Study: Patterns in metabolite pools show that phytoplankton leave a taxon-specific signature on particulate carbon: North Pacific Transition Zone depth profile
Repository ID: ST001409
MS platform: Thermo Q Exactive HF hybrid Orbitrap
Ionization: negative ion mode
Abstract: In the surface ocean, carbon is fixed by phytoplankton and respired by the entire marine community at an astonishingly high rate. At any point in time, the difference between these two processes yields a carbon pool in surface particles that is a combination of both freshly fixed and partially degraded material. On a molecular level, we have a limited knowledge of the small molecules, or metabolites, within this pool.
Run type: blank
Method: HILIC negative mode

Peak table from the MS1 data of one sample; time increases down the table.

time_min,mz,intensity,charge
19.01,60.980,2.2e5,-
19.01,213.073,1.4e5,-
19.01,158.008,1.1e5,-
19.03,61.009,2.0e5,-
19.03,227.544,1.9e5,-
19.03,61.004,1.8e5,-
19.04,138.019,1.4e5,-
19.04,346.873,1.3e5,-
19.07,285.879,1.7e5,-
19.11,136.051,4.6e5,-
19.11,68.013,4.2e5,-
19.11,121.051,2.9e5,-
19.11,163.062,2.8e5,-
19.11,107.024,2.4e5,-
19.11,123.055,2.4e5,-
19.11,189.078,1.7e5,-
19.11,249.977,1.5e5,-
19.11,111.055,1.2e5,-
19.14,150.067,2.4e5,-
19.15,196.935,2.0e5,-
19.15,167.057,1.3e5,-
19.17,129.055,1.5e5,-
19.17,91.039,1.4e5,-
19.18,203.869,1.0e5,-
19.20,61.027,3.6e5,-
19.20,61.011,2.2e5,-
19.21,80.916,2.2e5,-
19.21,78.918,1.1e5,-
19.21,125.035,9.9e4,-
19.23,61.004,2.6e5,-
19.23,122.967,1.6e5,-
19.25,125.899,2.8e5,-
19.26,122.035,3.3e5,-
19.26,134.035,3.2e5,-
19.26,107.043,2.3e5,-
19.26,175.062,2.3e5,-
19.26,255.901,1.4e5,-
19.29,64.000,1.5e5,-
19.32,260.874,2.7e5,-
19.34,118.941,3.5e5,-
19.35,81.045,1.4e5,-
19.35,88.987,9.6e4,-
19.39,282.856,1.5e5,-
19.40,346.873,1.4e5,-
19.43,61.004,2.7e5,-
19.43,107.933,2.7e5,-
19.43,61.017,2.1e5,-
19.48,60.974,2.6e5,-
19.48,61.008,1.7e5,-
19.49,117.018,1.2e5,-
19.51,114.019,1.0e5,-
19.51,133.051,9.4e4,-
19.53,78.918,1.4e5,-
19.53,127.896,1.3e5,-
19.54,80.011,1.8e5,-
19.54,288.887,1.5e5,-
19.56,68.013,3.2e5,-
19.56,227.543,2.3e5,-
19.56,125.035,1.1e5,-
19.62,213.073,1.1e5,-
19.64,192.910,1.1e5,-
19.67,159.067,3.6e5,-
19.67,61.018,3.5e5,-
19.67,82.040,1.5e5,-
19.67,288.887,1.2e5,-
19.68,60.957,3.4e5,-
19.68,394.852,1.7e5,-
19.70,157.015,1.3e5,-
19.71,147.067,1.9e5,-
19.71,235.905,1.7e5,-
19.71,172.062,1.2e5,-
19.73,131.036,3.6e5,-
19.73,118.040,3.2e5,-
19.73,162.067,1.5e5,-
19.74,60.957,3.8e5,-
19.76,184.938,1.9e5,-
19.76,78.918,1.4e5,-
19.78,164.939,1.1e5,-
19.79,167.057,1.3e5,-
19.79,158.008,8.9e4,-
19.81,122.967,1.9e5,-
19.81,138.019,1.3e5,-
19.82,61.005,2.2e5,-
19.82,294.904,1.1e5,-
19.84,322.863,1.5e5,-
19.86,186.078,1.7e5,-
19.89,92.024,4.7e5,-
19.89,136.051,4.6e5,-
19.89,134.035,4.5e5,-
19.89,122.035,4.4e5,-
19.89,121.051,3.1e5,-
19.89,130.040,3.1e5,-
19.89,133.051,3.0e5,-
19.89,157.051,2.8e5,-
19.89,171.067,2.8e5,-
19.89,121.040,2.5e5,-
19.89,175.062,2.5e5,-
19.89,81.045,2.5e5,-
19.89,95.024,2.4e5,-
19.89,149.046,1.6e5,-
19.89,80.011,1.5e5,-
19.89,202.073,1.2e5,-
19.90,120.056,4.7e5,-
19.90,125.035,2.6e5,-
19.90,189.078,1.9e5,-
19.90,114.019,1.5e5,-
19.90,123.019,1.4e5,-
19.92,235.905,1.6e5,-
19.92,127.896,1.1e5,-
19.92,149.008,9.6e4,-
19.94,157.015,1.1e5,-
19.97,296.884,1.1e5,-
19.98,88.003,1.8e5,-
20.01,82.029,4.6e5,-
20.01,82.040,1.8e5,-
20.01,252.893,1.4e5,-
20.05,203.869,9.8e4,-
20.06,162.067,1.5e5,-
20.06,96.008,1.4e5,-
20.06,255.901,1.1e5,-
20.08,61.027,3.7e5,-
20.08,110.035,2.0e5,-
20.08,111.019,1.7e5,-
20.08,76.987,1.2e5,-
20.09,166.957,2.1e5,-
20.11,144.975,2.2e5,-
20.11,118.941,1.7e5,-
20.12,136.051,4.3e5,-
20.12,108.019,2.6e5,-
20.12,60.957,2.5e5,-
20.12,65.997,2.4e5,-
20.12,97.040,2.3e5,-
20.12,137.035,1.9e5,-
20.12,111.055,1.8e5,-
20.12,171.139,1.6e5,-
20.15,65.013,3.4e5,-
20.15,61.036,3.3e5,-
20.15,60.974,2.1e5,-
20.15,93.008,1.8e5,-
20.19,61.009,2.3e5,-
20.22,227.539,2.4e5,-
20.22,188.939,2.3e5,-
20.22,288.887,1.9e5,-
20.22,213.073,1.3e5,-
20.25,214.833,1.6e5,-
20.25,294.904,1.2e5,-
20.26,112.998,1.1e5,-
20.33,227.542,2.4e5,-
20.36,61.006,1.9e5,-
20.37,80.916,2.0e5,-
20.37,149.009,1.3e5,-
20.37,312.012,1.0e5,-
20.39,110.035,2.1e5,-
20.39,74.024,1.8e5,-
20.39,157.015,1.3e5,-
20.40,235.905,2.5e5,-
20.40,60.974,2.2e5,-
20.40,159.067,1.6e5,-
20.47,136.051,4.8e5,-
20.47,138.066,1.9e5,-
20.47,111.055,1.4e5,-
20.48,394.852,1.6e5,-
20.48,164.939,1.2e5,-
20.48,117.018,1.2e5,-
20.48,388.835,1.1e5,-
20.50,61.003,4.6e5,-
20.50,80.011,1.7e5,-
20.51,61.027,3.8e5,-
20.51,60.974,2.0e5,-
20.51,224.930,1.0e5,-
20.55,194.868,2.1e5,-
20.56,214.833,1.3e5,-
20.58,60.974,2.4e5,-
20.58,125.899,2.2e5,-
20.59,322.863,1.2e5,-
20.61,167.057,1.2e5,-
20.65,61.004,2.0e5,-
20.67,60.948,4.4e5,-
20.67,163.062,4.3e5,-
20.67,131.036,3.7e5,-
20.67,130.040,3.7e5,-
20.67,157.051,3.3e5,-
20.67,93.008,2.9e5,-
20.67,90.009,2.0e5,-
20.67,187.062,1.9e5,-
20.67,82.040,1.9e5,-
20.67,202.073,1.5e5,-
20.67,186.078,1.5e5,-
20.67,119.024,1.5e5,-
20.69,148.051,4.8e5,-
20.69,82.029,4.4e5,-
20.69,120.056,4.3e5,-
20.69,134.035,4.1e5,-
20.69,105.045,3.8e5,-
20.69,108.019,2.9e5,-
20.69,171.067,2.9e5,-
20.69,150.067,2.8e5,-
20.69,121.040,2.2e5,-
20.69,162.067,1.8e5,-
20.69,147.067,1.7e5,-
